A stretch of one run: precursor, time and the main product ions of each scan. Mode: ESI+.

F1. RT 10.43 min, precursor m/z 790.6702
+++, >20%: m/z 184.0696 309.2749
++, 5-20%: m/z 95.0825 127.1424 133.0822 310.2791 311.2840 509.4085 605.5565 608.5676 649.5160 729.4983 787.5459 788.5420 788.5985 790.6696
+, <5%: m/z 99.0408 123.1146 142.1302 203.1017 245.2310 274.2657 280.2594 289.2305 307.3183 308.1522 337.0954 337.2326 339.2923 340.3033 365.1279 407.3725 445.2272 621.4892 626.6790 787.6078

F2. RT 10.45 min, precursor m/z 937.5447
+++, >20%: m/z 935.5330 937.5491
++, 5-20%: m/z 233.1723
+, <5%: m/z 100.1174 113.0582 117.0870 137.1021 157.1205 193.0996 206.1296 223.1662 263.1283 272.2604 307.2647 308.2615 323.2609 394.3268 395.0281 395.3158 413.0308 445.2323 459.2690 470.0901 525.1823 525.2681 526.1624 540.2930 683.5002 713.3628 859.5829 874.1113 874.5894 881.4868 925.6271 934.6063 935.7187

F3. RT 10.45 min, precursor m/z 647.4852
+++, >20%: m/z 335.2141 337.1050 355.2811 391.2426 645.4686 647.4840
++, 5-20%: m/z 93.0924 111.0732 127.0700 133.0774 145.0987 152.1475 153.0854 159.1140 183.2070 195.1155 197.1434 207.1331 213.1379 262.2509 264.2682 265.2651 266.2148 279.2314 285.1440 307.2675 325.2685 333.2025 337.2427 356.2816 363.2144 390.2232 392.2276 393.2490 519.4125 644.4840

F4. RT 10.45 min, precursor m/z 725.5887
+++, >20%: m/z 199.1688 725.5883
++, 5-20%: m/z 87.0385 99.0764 117.0871 133.0833 157.1198 175.1298 184.0711 233.1671 244.1603 255.1544 267.1707 284.2680 291.2159 297.0899 361.2808 363.2793 389.2484 437.2751 438.2617 438.2999 447.3003 467.3096 467.8074 495.3167 505.3368 525.3527 530.4847 563.3737 621.4073 679.4604 722.5189 722.5652 723.5118 723.5681

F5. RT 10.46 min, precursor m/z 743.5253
+++, >20%: m/z 117.0866 175.1284 184.0692 309.2747 603.5367 604.5355 741.5853 743.5262
++, 5-20%: m/z 115.0717 158.1199 177.1246 186.1221 215.1471 233.1732 243.1548 291.2096 292.2287 302.2086 310.2804 331.2339 360.2441 389.2501 438.2845 447.2895 467.8076 495.8352 505.3341 525.3441 563.3779 617.4534 735.4805 737.5086 738.4980 739.5554 740.5713 741.8771

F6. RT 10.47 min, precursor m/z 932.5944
+++, >20%: m/z 393.0079 395.0242 396.0224 411.0184 413.0330 467.0832 469.0981 470.0968 523.1419 525.1606 526.1588 581.2221
++, 5-20%: m/z 169.1198 232.0772 346.9935 411.0930 414.0385 421.0826 449.0587 450.0647 451.0915 468.0947 579.2056 582.2229 647.3923 654.2976 655.3034 656.2961 709.3454 711.3560 712.3525 765.4121 842.5009 929.6490 930.6165 931.0660

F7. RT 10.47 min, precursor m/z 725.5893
+++, >20%: m/z 725.5901
++, 5-20%: m/z 115.0700 117.0870 157.1200 199.1664 234.1723 247.8222 283.2579 284.2631 379.2354 389.2446 409.2656 409.7641 424.3350 438.7861 447.2925 448.2919 467.8123 503.3152 505.3275 506.3382 545.3750 563.3798 564.3798 621.4142 622.4261 679.4608 680.4575 680.5425 721.6342 722.4905 722.5620 722.6445 723.4646 723.5347 723.5886

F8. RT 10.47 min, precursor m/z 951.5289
+++, >20%: m/z 951.5280
++, 5-20%: m/z 151.1029 293.1979 947.7128 948.6304 949.5389 949.6582
+, <5%: m/z 107.0817 116.0580 133.0826 143.8349 150.1289 251.1766 309.2527 309.2776 322.2468 337.0873 369.2455 389.2407 437.2301 460.2835 547.3922 567.1931 605.4153 605.4556 605.5106 606.4524 625.4290 629.4970 651.3442 758.5506 778.4760 873.5884 908.3562 948.7072 949.7792

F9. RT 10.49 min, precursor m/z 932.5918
+++, >20%: m/z 393.0058 395.0229 411.0175 413.0336 467.0814 469.0977 525.1568 581.2231 655.2968
++, 5-20%: m/z 365.0126 394.0091 396.0246 414.0330 415.0432 451.0819 468.0881 470.0930 523.1448 526.1522 527.1661 582.2250 599.2289 663.3259 711.3608 712.3575 767.4146 841.5027 842.5034 930.6467
+, <5%: m/z 113.0536 169.1187 349.0133 367.0230 579.2018 709.3479 929.6299

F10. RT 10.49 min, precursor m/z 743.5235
+++, >20%: m/z 117.0868 157.1181 175.1298 233.1707 309.2765 389.2468 603.5367 741.5814 743.5277
++, 5-20%: m/z 99.0728 159.1325 184.0673 185.1127 186.1192 215.1397 231.1567 234.1798 244.1591 273.1833 291.2165 293.2030 302.2071 313.2042 371.2322 447.2872 448.2888 505.3284 506.3376 563.3770 604.5343 621.4169 679.4590 681.4604 735.4698 737.5027 739.5706

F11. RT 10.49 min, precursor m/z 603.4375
+++, >20%: m/z 267.1316 324.2019 356.1908 365.1322 601.4310 601.4718 603.4347
++, 5-20%: m/z 133.0808 149.1300 164.9130 165.1017 165.1232 165.1568 177.1614 189.1662 199.1431 221.1238 227.1937 245.1290 253.1119 261.1041 272.2143 283.2583 309.2758 311.2964 317.1715 323.1963 325.2076 326.2159 397.2299 415.3560 447.3555 585.4536 590.3871 600.4617 601.3381

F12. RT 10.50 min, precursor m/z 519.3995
+++, >20%: m/z 235.1271 519.4041
++, 5-20%: m/z 149.0507 156.0802 185.1561 186.1525 199.0047 221.1104 233.1125 234.0813 236.1309 263.1537 294.1864 305.2092 351.3687 517.3775
+, <5%: m/z 227.2013 501.3853

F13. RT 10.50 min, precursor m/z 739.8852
+++, >20%: m/z 115.0706 117.0876 157.1187 175.1293 215.1559 233.1712 234.1711 235.1562 244.1601 273.1835 291.2134 389.2547 389.2778 421.3451 422.3540 447.2916 505.3385 563.3780 621.4065 679.4598 680.4600 736.5407 736.6281 737.5461
++, 5-20%: m/z 118.0914 177.1123 239.1454 331.2198 407.3002 425.3112 444.8226 447.3335 448.2952 496.3359 506.3391 677.4456

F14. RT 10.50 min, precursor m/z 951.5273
+++, >20%: m/z 949.5551 951.5270
++, 5-20%: m/z 149.0895 151.0555 323.2531 522.1157 754.4182 947.6882 949.7051
+, <5%: m/z 95.0806 133.0800 169.1538 175.1331 177.1208 181.0359 189.1197 203.0457 252.1209 279.2157 297.2639 305.3263 337.1890 413.1827 513.1387 539.3365 554.4229 597.3969 641.3738 652.3456 723.5739 753.4398 755.4260 806.4867 874.0981 874.5972 947.7542

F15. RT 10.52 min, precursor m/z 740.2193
+++, >20%: m/z 99.0755 117.0852 157.1189 175.1295 215.1409 233.1723 244.1636 273.1837 291.2138 349.2568 389.2534 421.3542 422.3589 425.3130 438.2805 447.2909 448.2940 505.3326 621.4188 679.4627 680.4568 736.5551 737.5230 738.5463
++, 5-20%: m/z 137.1014 166.1246 185.1130 215.1607 264.1787 302.2098 309.2301 465.3300 483.3531 525.3423 561.3730 732.5405

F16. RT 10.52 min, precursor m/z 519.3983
+++, >20%: m/z 235.1264 517.3890 519.3984
++, 5-20%: m/z 139.0683 173.1310 193.1134 217.1180 233.1202 236.1321 237.1319 238.2398 251.1138 255.2262 289.1754 297.1841 311.2904 337.0945 346.7877 365.1300 516.3619

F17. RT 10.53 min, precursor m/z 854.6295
+++, >20%: m/z 175.1292 283.2590 854.6356
++, 5-20%: m/z 99.0733 118.0899 153.1634 157.1190 159.1325 203.1183 215.1434 233.1722 235.1643 262.2105 273.2086 284.2643 287.1814 293.2065 319.2100 399.2516 417.2393 475.2786 490.3207 493.3282 505.2634 505.3407 533.3129 563.3776 649.3976 680.4504 707.4764 795.5347 796.5441 851.6877 852.5341 852.5977 852.7000

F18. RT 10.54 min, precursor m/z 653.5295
+++, >20%: m/z 337.1022 653.5292
++, 5-20%: m/z 338.1095 651.5148
+, <5%: m/z 151.1042 243.2055 339.1095 343.2250 345.2358 411.3581

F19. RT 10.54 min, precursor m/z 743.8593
+++, >20%: m/z 117.0876 157.1194 175.1303 233.1727 309.2761 337.1056 447.2943 448.2967 505.3371 563.3765 603.5261 621.4272 679.4565 737.5044 738.5033 741.5851
++, 5-20%: m/z 177.1126 184.0696 186.1189 215.1387 215.1626 244.1704 255.1525 302.2012 305.8722 310.2827 389.2516 425.3000 438.7852 467.3051 506.3304 514.3619 547.4405 612.9131 680.4637 732.5496

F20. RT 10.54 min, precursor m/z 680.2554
+++, >20%: m/z 337.1018 365.1348 366.1377
++, 5-20%: m/z 199.1651 283.2622 284.2650 338.1057 677.5169
+, <5%: m/z 227.1936 243.0980 367.1405 677.4836 678.4697 678.5312

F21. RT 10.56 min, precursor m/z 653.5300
+++, >20%: m/z 337.1028 338.1035 653.5312
++, 5-20%: m/z 651.5137
+, <5%: m/z 339.1088 361.2428 401.2292

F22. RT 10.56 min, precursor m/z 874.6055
+++, >20%: m/z 115.0717 117.0876 157.1208 175.1284 215.1440 244.1601 273.1839 291.2136 302.7072 389.2560 447.2847 505.3334 559.5219 561.4111 621.4193 679.4581 853.5944 870.6063 871.1169 871.6208 872.1226 872.5947 872.6419 872.6888 873.0946 874.6084
++, 5-20%: m/z 99.0788 233.1665 302.2079 309.2786 337.1028 371.2392 389.7704 563.3776 680.4625 871.5579

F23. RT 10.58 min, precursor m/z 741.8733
+++, >20%: m/z 117.0860 157.1185 175.1293 233.1736 273.1812 302.2042 447.2889 505.3405 563.3768 621.4189 679.4597 737.5092 739.5632
++, 5-20%: m/z 99.0738 115.0718 159.1326 166.1219 184.0695 186.1233 215.1630 227.1258 244.1587 291.2160 292.2182 349.2498 389.2534 409.2628 449.3029 467.3066 496.3297 506.3452 554.3625 622.4243 680.4639 738.5034 738.5559

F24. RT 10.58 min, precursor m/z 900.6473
+++, >20%: m/z 117.0856 157.1191 175.1283 186.1237 215.1422 233.1720 244.1548 273.1800 291.2130 291.7171 302.2049 349.2546 387.2882 389.2548 562.4152 621.4163 622.4254 679.4605 737.4960 897.6442 898.1638 898.6636 900.6593
++, 5-20%: m/z 115.0694 159.1359 251.1838 270.7316 293.2043 309.2249 447.2936 477.3258 483.3559 534.3788 563.3757 732.5428 854.5922

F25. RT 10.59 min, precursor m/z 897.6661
+++, >20%: m/z 117.0851 157.1191 159.1333 175.1310 215.1768 233.1718 243.1511 244.1630 291.2129 299.7234 302.2072 307.2616 447.2988 465.3392 621.4224 894.7248 895.7257 897.6641
++, 5-20%: m/z 87.0417 99.0774 115.0710 204.1517 309.2217 349.2662 365.1310 407.2912 425.3138 505.3265 531.8892 558.4181 561.4221 563.3793 564.3784 581.4448 732.5389 861.6970

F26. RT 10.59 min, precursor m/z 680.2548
+++, >20%: m/z 337.1006 365.1343 366.1364
++, 5-20%: m/z 199.1653 283.2610 284.2609 338.1067 678.5269
+, <5%: m/z 365.1877 367.1415 677.5347

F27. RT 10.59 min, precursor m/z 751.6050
+++, >20%: m/z 311.2912 361.2726 749.5140 751.6064
++, 5-20%: m/z 166.0909 184.0679 185.1002 187.1476 191.1715 207.0989 211.0945 251.1191 261.1910 271.2233 307.2938 308.2745 309.2769 310.2781 337.1028 349.1823 351.2124 353.2179 365.1294 393.2940 405.3518 411.3595 437.2234 607.4412 617.3834 625.4124 649.4680 748.4947 748.5970 748.6636 749.5463 749.6297

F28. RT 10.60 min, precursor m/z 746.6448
+++, >20%: m/z 309.2766 744.8419
++, 5-20%: m/z 184.0747 273.1895 310.2824 311.2887 337.1042 351.2181 371.2375 380.2399 389.2510 409.2652 437.2954 438.2875 447.2943 467.3031 488.3062 496.3284 497.3247 505.3301 525.3423 525.8494 603.5415 604.5412 621.4290 679.4635 737.4987 738.5065 743.5793 744.5018 746.6498
+, <5%: m/z 117.0884 380.7402 409.7683 429.7827 467.8185

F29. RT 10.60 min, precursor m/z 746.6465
+++, >20%: m/z 184.0696 309.2759 310.2790 311.2904 603.5342 744.8406
++, 5-20%: m/z 175.1273 183.2128 221.1353 233.1752 279.2322 331.2044 337.0976 380.2373 389.2491 400.7594 438.2866 448.2954 467.3075 467.8151 473.3326 487.3065 496.3307 496.8373 505.3341 525.3444 581.4492 583.3965 603.4114 605.5413 621.4294 680.4810 737.5075 743.5612 744.5142 746.6448

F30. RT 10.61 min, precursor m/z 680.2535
+++, >20%: m/z 337.1032 365.1343
++, 5-20%: m/z 199.1642 283.2611 338.1051 366.1368 677.5290
+, <5%: m/z 284.2592 367.1401 677.4780 678.5274

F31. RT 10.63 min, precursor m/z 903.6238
+++, >20%: m/z 99.0750 115.0698 117.0871 157.1192 175.1287 215.1398 233.1705 273.1839 302.2056 447.2884 563.3821 621.4147 679.4594 899.6552 900.1423 900.6432 901.1460 901.6273 901.6800 903.6177
++, 5-20%: m/z 118.0934 159.1348 186.1215 244.1604 293.2004 302.7057 331.2254 360.7467 389.2493 505.3399 622.4254 737.4882 795.5436 853.5768 853.6371 854.5842

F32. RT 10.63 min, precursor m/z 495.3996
+++, >20%: m/z 495.3994
++, 5-20%: m/z 95.0433 119.0762 141.1236 155.1751 163.0730 183.0946 188.1604 213.0839 243.1291 275.2506 291.2697 297.2713 299.2284 337.1148 345.2271 429.3255
+, <5%: m/z 355.2496 493.3790

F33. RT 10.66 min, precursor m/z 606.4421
+++, >20%: m/z 117.0848 186.1191 389.2471 447.2873 505.3258 563.3798 603.4317 604.4341
++, 5-20%: m/z 99.0759 115.0702 157.1191 175.1256 176.1337 233.1745 234.1734 244.1704 273.2094 291.2173 324.2010 325.2030 331.2045 351.2334 365.1351 366.1443 371.2415 380.2388 438.2882 445.2944 448.2956 467.3080 506.3345 561.3574 564.3784 606.4387

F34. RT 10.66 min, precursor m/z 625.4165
+++, >20%: m/z 324.2031 325.1992 625.4164
++, 5-20%: m/z 95.0780 109.1227 111.0393 153.0868 161.1247 193.1061 195.0598 221.1099 229.1980 230.1452 239.0509 247.1424 247.2413 250.1859 251.1644 260.2335 261.1347 267.1341 311.2834 313.2360 323.1963 329.2544 343.2249 345.2394 356.1848 409.3441 487.3712 559.3657 606.5427 622.4742 622.5452 623.4107 623.5311

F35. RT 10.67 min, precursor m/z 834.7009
+++, >20%: m/z 309.2765
++, 5-20%: m/z 117.0863 133.0762 175.1285 184.0751 189.1617 277.2119 291.2202 310.2797 365.1337 697.4838 830.5847 831.6010 832.5486 832.5929 834.6979
+, <5%: m/z 115.0731 152.1160 161.1155 308.2163 371.2256 385.2455 391.1764 409.7663 427.3039 519.3763 525.3588 534.4131 553.4278 627.4618 634.5648 676.5464 793.5630 818.6559 832.2047 832.6337

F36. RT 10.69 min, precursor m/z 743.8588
+++, >20%: m/z 99.0749 117.0867 157.1181 175.1299 186.1233 197.1115 215.1442 233.1713 273.1844 291.2150 309.2777 389.2483 438.2818 438.7858 447.2935 467.3036 505.3347 525.3475 563.3727 603.5340 621.4147 679.4561 737.5004 740.5696 741.5716
++, 5-20%: m/z 184.0692 244.1660 331.2209 349.2577 380.2423 506.3434 545.3688 554.3711 564.3784 604.5354 674.5046

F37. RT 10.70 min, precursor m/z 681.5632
+++, >20%: m/z 337.1014 365.1335 366.1382 681.5615
++, 5-20%: m/z 338.1070 401.2287 679.5474
+, <5%: m/z 199.1644 227.1986 233.0750 267.1174 284.2605 367.1373 399.2177 625.4144 678.5091 679.4829

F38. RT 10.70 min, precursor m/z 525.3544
+++, >20%: m/z 525.3572
++, 5-20%: m/z 91.0501 133.0971 245.1526 403.7554 523.4327
+, <5%: m/z 93.0760 143.0733 157.1336 183.2090 193.1155 243.1037 244.1342 283.1681 351.3029 401.0740 422.3488 523.3906

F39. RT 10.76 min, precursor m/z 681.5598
+++, >20%: m/z 337.1020 365.1341 366.1350 681.5579
++, 5-20%: m/z 338.1054 679.5363
+, <5%: m/z 135.1102 199.1653 284.2679 285.2674 321.2388 367.1354 401.2263 402.2272 678.4991 679.4456 679.4918

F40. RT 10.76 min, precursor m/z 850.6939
+++, >20%: m/z 307.2595 308.2613 323.2519
++, 5-20%: m/z 139.0752 177.1051 201.1631 221.1440 271.2588 283.1635 283.2623 289.2680 309.2717 439.3395 847.6214 848.6129 850.6937
+, <5%: m/z 107.0806 117.0884 219.1200 226.9471 228.2530 239.1435 315.2824 324.2540 333.2808 337.1217 351.2884 357.1917 371.2170 372.2162 539.4030 633.4497 711.5605 765.5887 801.6213 847.5681

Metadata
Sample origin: Homo sapiens
Acquired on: maXis
Study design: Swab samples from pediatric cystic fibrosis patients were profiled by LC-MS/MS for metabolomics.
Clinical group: pediatric cystic fibrosis
Method: maXis LC-MS/MS
Data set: Pediatric CF samples
Tags: Cystic fibrosis, pediatric
